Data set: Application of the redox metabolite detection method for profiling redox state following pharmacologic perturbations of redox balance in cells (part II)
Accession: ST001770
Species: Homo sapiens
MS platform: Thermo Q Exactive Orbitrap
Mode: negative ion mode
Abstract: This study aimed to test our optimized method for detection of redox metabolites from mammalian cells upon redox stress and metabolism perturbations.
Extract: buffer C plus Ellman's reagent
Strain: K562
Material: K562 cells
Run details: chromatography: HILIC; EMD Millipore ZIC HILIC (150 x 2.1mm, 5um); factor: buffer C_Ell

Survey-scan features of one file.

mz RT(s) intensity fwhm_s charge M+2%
133.014 538 1.1e5 28 - -
360.123 538 1.1e5 9 - -
229.959 538 1.1e5 10 - -
329.996 538 1.0e5 9 - -
118.015 538 1.0e5 9 - -
97.030 538 1.0e5 15 - -
235.046 538 8.5e4 6 - -
393.084 538 8.4e4 19 - -
247.004 538 8.2e4 9 - -
312.172 538 8.1e4 9 - -
515.106 538 7.9e4 9 - -
546.173 538 7.5e4 11 - -
436.056 538 7.5e4 10 - -
426.938 538 7.2e4 13 - -
253.217 538 6.8e4 6 - -
422.231 538 6.7e4 11 - -
492.873 538 6.6e4 4 - -
257.982 539 1.0e5 20 - -
309.916 540 9.6e5 10 1 19
131.035 540 7.4e5 28 - -
95.014 540 5.7e5 26 - -
75.009 540 4.1e5 34 - -
265.057 540 4.0e5 12 - -
139.979 540 3.7e5 15 - -
213.982 540 1.9e5 13 - -
287.010 540 1.9e5 7 - -
78.959 540 1.5e5 13 - -
275.054 540 1.5e5 11 - -
90.971 540 1.4e5 28 - -
391.066 540 1.2e5 21 - -
522.105 540 1.1e5 6 - -
360.071 540 1.1e5 11 - -
377.043 540 1.1e5 6 - -
134.046 540 1.0e5 15 - -
332.012 540 1.0e5 14 - -
250.047 540 9.7e4 5 - -
419.068 540 9.5e4 9 - -
678.140 540 8.2e4 11 - -
277.145 540 7.8e4 6 - -
487.048 540 7.5e4 10 - -
350.023 540 7.0e4 13 - -
122.991 540 7.0e4 9 - -
226.018 540 6.9e4 4 - -
544.087 540 6.0e4 6 - -
359.120 542 7.5e5 12 - -
421.227 542 2.1e5 15 - -
685.137 542 1.4e5 11 1 -
303.466 542 1.1e5 7 - -
300.120 542 9.5e4 13 - -
265.148 542 6.1e4 13 - -
397.080 543 4.9e5 11 1 -
842.173 543 4.2e5 11 1 -
229.977 543 3.9e5 12 - -
115.076 543 3.7e5 34 - -
803.099 543 3.3e5 9 - -
311.169 543 2.9e5 20 - -
231.099 543 2.8e5 12 - -
331.056 543 2.4e5 13 - -
203.020 543 2.2e5 9 - -
313.062 543 2.1e5 12 - -
513.109 543 1.9e5 9 - -
435.079 543 1.7e5 14 - -
335.063 543 1.7e5 13 - -
229.083 543 1.6e5 6 - -
170.997 543 1.5e5 17 - -
607.939 543 1.3e5 8 1 -
342.060 543 1.2e5 9 - -
130.999 543 1.1e5 13 - -
235.171 543 1.1e5 30 - -
245.031 543 1.1e5 13 - -
347.026 543 1.1e5 16 - -
369.029 543 1.0e5 6 - -
297.153 543 1.0e5 13 - -
157.087 543 9.9e4 9 - -
379.016 543 9.7e4 6 - -
205.160 543 9.4e4 24 - -
407.168 543 7.7e4 10 - -
562.037 543 7.4e4 9 - -
277.944 543 7.2e4 13 - -
293.052 543 6.7e4 11 - -
239.077 543 6.5e4 9 - -
387.079 543 6.4e4 9 - -
254.016 543 6.4e4 11 - -
241.217 543 6.4e4 21 - -
403.094 543 6.1e4 6 - -
326.188 543 6.0e4 13 - -
401.058 544 3.7e5 14 1 -
227.104 544 3.4e5 12 - -
662.606 544 1.3e5 6 - -
336.095 544 1.0e5 6 - -
487.098 544 6.6e4 9 - -
278.982 544 6.0e4 13 - -
288.076 545 8.5e5 5 1 -
381.032 545 3.2e5 11 1 -
275.089 545 3.1e5 6 - -
125.024 545 2.6e5 30 - -
497.046 545 2.2e5 6 1 -
207.034 545 2.0e5 28 - -
169.015 545 1.9e5 13 - -
321.047 545 1.8e5 17 - -
